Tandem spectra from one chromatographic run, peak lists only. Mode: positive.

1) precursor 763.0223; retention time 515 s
99.086 [0.085] 103.045 [0.068]
115.081 [0.057] 117.094 [0.142]
131.075 [0.044] 157.128 [0.078]
175.137 [0.164] 233.184 [0.105]
389.251 [0.092] 447.297 [0.047]
579.329 [0.051] 695.423 [0.086]
753.461 [0.081] 759.010 [0.294]
759.514 [1.000] 760.017 [0.438]
760.518 [0.171] 761.465 [0.046]

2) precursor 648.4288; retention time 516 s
117.097 [0.132] 133.091 [0.062]
175.137 [0.054] 313.200 [0.050]
389.253 [0.070] 403.230 [0.054]
447.297 [0.095] 461.271 [0.047]
505.337 [0.086] 590.727 [0.056]
612.417 [0.274] 612.920 [0.197]
613.422 [0.092] 613.920 [0.049]
645.090 [0.056] 645.411 [0.067]
645.469 [0.058] 648.426 [1.000]

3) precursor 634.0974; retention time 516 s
115.080 [0.301] 117.096 [1.000]
133.090 [0.272] 157.128 [0.331]
175.137 [0.624] 177.118 [0.173]
233.179 [0.281] 313.202 [0.266]
331.212 [0.227] 371.244 [0.269]
389.254 [0.486] 447.296 [0.802]
448.297 [0.250] 505.336 [0.668]
563.382 [0.422] 583.333 [0.467]
621.425 [0.443] 622.424 [0.208]

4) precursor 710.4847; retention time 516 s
87.049 [0.249] 99.086 [0.501]
103.046 [0.260] 115.081 [0.288]
117.097 [1.000] 133.092 [0.354]
157.128 [0.311] 175.136 [0.462]
233.178 [0.278] 433.241 [0.317]
549.327 [0.333] 607.372 [0.341]
654.095 [0.271] 665.407 [0.336]
706.959 [0.383] 707.473 [0.854]
707.969 [0.426] 708.448 [0.386]

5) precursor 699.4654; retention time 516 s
115.082 [0.020] 117.059 [0.023]
117.096 [0.060] 133.091 [0.020]
157.127 [0.022] 175.138 [0.044]
177.118 [0.019] 186.127 [0.022]
233.180 [0.028] 313.204 [0.022]
447.259 [0.023] 447.296 [0.023]
505.334 [0.023] 621.386 [0.031]
670.453 [0.023] 679.420 [0.025]
697.431 [0.019] 699.461 [1.000]

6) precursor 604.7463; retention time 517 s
87.051 [0.362] 99.086 [0.415]
115.081 [0.408] 117.096 [1.000]
133.092 [0.567] 144.082 [0.378]
157.129 [0.358] 175.138 [0.718]
177.121 [0.337] 313.203 [0.660]
331.214 [0.526] 389.255 [0.885]
437.237 [0.356] 447.295 [0.863]
505.338 [0.512] 553.315 [0.349]
563.380 [0.415] 601.385 [0.349]

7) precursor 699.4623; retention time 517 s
117.061 [0.018] 117.097 [0.075]
175.137 [0.045] 186.130 [0.023]
233.178 [0.026] 331.214 [0.019]
389.222 [0.030] 389.249 [0.026]
447.259 [0.033] 447.295 [0.023]
505.301 [0.031] 505.336 [0.022]
563.344 [0.028] 621.384 [0.025]
670.456 [0.026] 670.955 [0.017]
679.426 [0.020] 699.461 [1.000]

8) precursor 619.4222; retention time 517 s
89.066 [0.404] 99.086 [0.226]
115.081 [0.249] 117.097 [1.000]
133.090 [0.286] 157.125 [0.271]
175.138 [0.464] 177.118 [0.275]
233.178 [0.351] 314.207 [0.224]
331.212 [0.336] 389.253 [0.665]
397.233 [0.208] 447.293 [0.670]
505.331 [0.527] 539.307 [0.201]
597.345 [0.345] 616.398 [0.227]

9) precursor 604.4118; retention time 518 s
115.080 [0.369] 117.096 [0.814]
133.092 [0.535] 175.137 [0.674]
177.116 [0.331] 313.205 [0.471]
331.213 [0.633] 389.253 [1.000]
404.238 [0.343] 433.269 [0.440]
437.238 [0.491] 447.295 [0.789]
462.283 [0.466] 495.283 [0.339]
505.333 [0.649] 553.323 [0.550]
563.380 [0.488] 601.052 [0.325]

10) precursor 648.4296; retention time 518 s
115.081 [0.042] 117.095 [0.083]
175.139 [0.131] 389.253 [0.073]
403.232 [0.043] 447.300 [0.053]
461.278 [0.032] 612.416 [0.248]
612.916 [0.208] 613.418 [0.077]
613.920 [0.038] 621.415 [0.039]
644.742 [0.076] 645.081 [0.251]
645.418 [0.198] 645.747 [0.088]
646.082 [0.050] 648.427 [1.000]

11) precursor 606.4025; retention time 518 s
117.096 [0.122] 157.126 [0.053]
175.137 [0.052] 313.200 [0.057]
331.215 [0.065] 389.253 [0.141]
433.267 [0.045] 437.240 [0.053]
447.296 [0.135] 448.299 [0.046]
495.280 [0.049] 505.339 [0.085]
553.325 [0.049] 563.381 [0.051]
603.408 [0.073] 603.704 [0.045]
604.363 [0.052] 606.398 [1.000]

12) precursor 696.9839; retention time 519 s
99.086 [0.322] 115.080 [0.344]
117.060 [0.382] 117.096 [1.000]
157.127 [0.430] 175.136 [0.514]
233.178 [0.366] 331.210 [0.298]
389.217 [0.532] 389.257 [0.371]
447.258 [0.332] 447.293 [0.493]
505.305 [0.494] 563.343 [0.430]
621.386 [0.466] 670.465 [0.363]
670.960 [0.559] 679.428 [0.315]

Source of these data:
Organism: Mus musculus
Mass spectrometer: impact
Study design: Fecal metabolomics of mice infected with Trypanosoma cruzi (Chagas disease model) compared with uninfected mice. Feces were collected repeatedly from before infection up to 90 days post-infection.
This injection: time: day 10 post-infection; material: feces; health: healthy; extract: 50% methanol; treatment: uninfected control; infection phase: post; latitude and longitude as deposited: 32.84 N, 117.26 W; method: LC-MS C18 positive ESI, maXis Impact
